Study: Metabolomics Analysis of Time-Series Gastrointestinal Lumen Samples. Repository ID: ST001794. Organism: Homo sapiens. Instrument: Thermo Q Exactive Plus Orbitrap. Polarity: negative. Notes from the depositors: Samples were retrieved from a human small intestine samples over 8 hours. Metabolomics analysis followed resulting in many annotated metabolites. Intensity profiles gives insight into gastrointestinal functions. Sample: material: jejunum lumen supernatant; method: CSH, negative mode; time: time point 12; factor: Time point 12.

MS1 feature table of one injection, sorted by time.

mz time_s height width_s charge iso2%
393.294 129 1.1e5 5 - -
184.042 129 3.8e5 16 - -
419.255 129 1.5e5 2 - -
666.358 129 1.0e5 4 - -
331.266 130 9.6e5 4 1 -
137.026 130 3.8e5 5 - -
664.379 130 6.4e5 4 1 -
327.289 130 6.3e5 3 1 -
558.331 130 3.5e5 4 - -
650.363 130 2.9e5 4 1 -
210.058 130 2.1e5 9 - -
166.031 130 2.1e5 5 - -
560.328 130 1.5e5 3 - -
215.008 130 1.2e5 6 - -
283.263 131 5.3e5 19 1 -
145.594 131 5.0e5 4 - -
584.355 131 2.6e5 4 - -
145.845 131 1.6e5 3 - -
227.200 131 1.1e5 4 - -
1105.737 131 6.0e5 3 1 -
565.360 131 4.7e5 4 1 -
145.597 131 2.6e5 4 - -
148.111 131 1.6e5 3 - -
377.271 132 6.2e5 7 1 -
198.058 132 2.0e5 13 - -
213.136 132 1.5e5 4 - -
298.129 132 1.4e5 8 - -
226.090 132 1.3e5 5 - -
212.058 132 5.7e5 22 - -
293.174 132 4.9e5 7 - -
396.274 132 2.8e5 3 - -
419.277 132 2.1e5 2 - -
157.085 132 1.3e5 4 - -
828.610 133 4.1e5 3 1 -
487.337 133 2.2e5 2 - -
120.077 133 1.0e5 3 - -
463.292 133 1.9e5 2 - -
369.260 133 1.7e5 3 - -
405.225 133 7.3e5 3 1 -
490.297 133 5.4e5 3 1 -
304.211 133 2.4e5 4 - -
282.250 133 1.8e5 6 - -
589.373 133 9.7e4 4 - -
637.521 134 6.7e5 3 1 -
562.310 134 3.3e5 4 1 -
311.167 134 2.1e5 6 - -
156.996 134 2.0e5 7 - -
469.252 134 1.6e5 3 - -
341.224 134 5.9e5 3 - -
373.234 134 5.2e5 4 - -
406.321 134 5.2e5 3 - -
633.484 134 3.7e5 2 1 -
244.063 134 3.3e5 21 - -
371.256 134 2.7e5 3 - -
449.233 134 2.3e5 3 - -
389.231 134 1.8e5 3 - -
368.245 135 3.0e5 6 - -
135.034 135 2.6e5 10 - -
363.206 135 2.2e5 3 - -
377.245 135 7.5e5 3 1 39
369.239 135 5.8e5 6 1 -
173.956 136 3.5e5 5 - -
139.005 136 3.3e5 5 - -
215.003 136 3.2e5 5 - -
234.919 136 3.2e5 5 - -
142.977 136 2.5e5 5 - -
327.230 136 1.5e5 6 - -
220.019 136 1.4e5 3 - -
223.019 136 1.2e5 4 - -
218.005 136 1.2e5 5 - -
341.268 136 1.1e5 2 - -
212.096 136 2.2e5 18 - -
156.942 136 2.2e5 5 - -
463.305 136 1.8e5 2 - -
202.944 136 1.7e5 5 - -
202.986 136 1.6e5 3 - -
393.294 136 1.1e5 4 - -
116.024 136 1.0e5 3 - -
232.978 137 3.7e5 5 - -
233.923 137 1.9e5 4 - -
116.971 137 1.7e5 3 - -
469.264 137 1.5e5 3 - -
240.869 137 1.1e5 2 - -
393.283 137 1.0e5 4 - -
212.014 137 1.0e6 6 - -
314.926 137 2.2e5 4 - -
292.890 137 2.1e5 2 - -
310.901 137 2.0e5 4 - -
262.020 137 1.5e5 3 - -
396.929 137 1.3e5 2 - -
358.945 137 1.2e5 2 - -
246.980 137 1.2e5 2 - -
116.927 137 1.2e5 8 - -
299.005 137 9.8e4 3 - -
208.933 138 1.1e6 5 - -
286.911 138 5.6e5 4 - -
155.945 138 2.8e5 5 - -
288.908 138 2.6e5 3 - -
254.960 138 2.2e5 4 - -
124.967 138 1.9e5 6 - -
374.893 138 1.6e5 3 - -
445.220 138 1.5e5 4 - -
209.933 138 1.5e5 4 - -
212.099 138 1.4e5 8 - -
159.974 138 1.0e5 4 - -
212.092 138 3.5e5 20 - -
137.026 138 4.1e5 2 - -
284.266 138 1.1e5 3 - -
212.089 139 6.9e5 35 - -
340.253 139 5.9e5 2 - -
358.150 139 3.4e5 3 - -
212.926 139 3.2e5 4 - -
356.234 139 2.7e5 2 - -
199.169 139 1.3e5 4 - -
429.196 139 7.7e5 6 - -
319.245 139 4.1e5 4 - -
354.238 139 4.0e5 2 - -
463.326 139 3.4e5 4 - -
440.282 140 6.7e5 5 - -
505.374 140 1.9e5 3 - -
419.238 140 9.6e5 5 - -
321.241 140 6.3e5 3 - -
315.253 140 4.2e5 5 - -
431.193 140 2.4e5 3 - -
313.191 141 9.2e5 5 - -
317.249 141 3.5e5 4 - -
127.868 141 3.0e5 3 - -
413.221 141 7.6e5 5 - -
393.266 141 7.0e5 5 - -
609.439 141 2.8e5 4 - -
176.948 142 8.1e5 5 - -
210.930 142 6.6e5 11 - -
356.214 142 5.3e5 5 - -
401.289 143 6.4e5 2 - -
455.351 143 5.1e5 3 1 -
439.305 143 3.9e5 1 - -
139.005 143 3.6e5 8 - -
171.101 143 2.4e5 8 - -
212.100 143 2.2e5 2 - -
211.225 144 2.2e5 1 - -
215.008 144 1.5e5 7 - -
156.942 144 2.8e5 9 - -
234.974 144 2.5e5 9 - -
135.034 144 1.9e5 4 - -
413.289 145 1.7e5 3 - -
280.235 145 1.7e5 5 - -
601.409 145 3.7e5 3 1 -
205.158 145 2.6e5 9 - -
267.232 145 2.0e5 4 - -
202.944 145 1.7e5 7 - -
124.967 145 1.6e5 7 - -
220.019 145 1.4e5 9 - -
213.134 145 1.3e5 4 - -
127.000 145 2.9e5 10 - -
314.926 145 2.9e5 7 - -
445.220 145 1.3e5 5 - -
477.302 145 1.2e5 3 - -
197.047 145 1.1e5 8 - -
215.003 146 3.1e5 8 - -
299.005 146 1.2e5 6 - -
144.973 146 1.1e5 7 - -
173.956 147 3.9e5 8 - -
232.978 147 3.5e5 8 - -
212.014 147 1.1e6 7 - -
310.901 147 2.3e5 7 - -
469.264 147 1.8e5 8 - -
246.980 147 1.4e5 7 - -
148.112 147 1.4e5 8 - -
358.944 147 1.0e5 3 - -
174.952 147 7.3e5 9 - -
286.911 147 5.7e5 7 - -
142.977 147 2.3e5 5 - -
374.893 147 1.8e5 6 - -
393.294 147 1.1e5 7 - -
418.911 147 1.0e5 6 - -
116.971 148 2.4e5 6 - -
244.063 148 2.1e5 9 - -
254.960 148 2.1e5 9 - -
292.945 148 1.6e5 7 - -
396.929 148 1.6e5 3 - -
287.910 148 1.0e5 5 - -
233.923 148 2.2e5 8 - -
325.183 148 1.6e5 8 - -
114.935 148 1.1e5 5 - -
184.042 148 3.4e5 8 - -
155.945 148 2.8e5 8 - -
292.890 148 2.7e5 7 - -
288.908 148 2.6e5 7 - -
135.034 148 2.1e5 4 - -
212.926 148 2.0e5 4 - -
262.020 148 1.6e5 7 - -
212.048 148 1.4e5 2 - -
198.058 149 2.0e5 8 - -
393.283 149 1.4e5 3 - -
414.886 149 1.4e5 5 - -
218.005 149 1.4e5 4 - -
213.136 149 1.2e5 4 - -
223.019 149 1.1e5 6 - -
409.243 149 1.0e5 3 - -
439.305 149 5.9e5 3 1 -
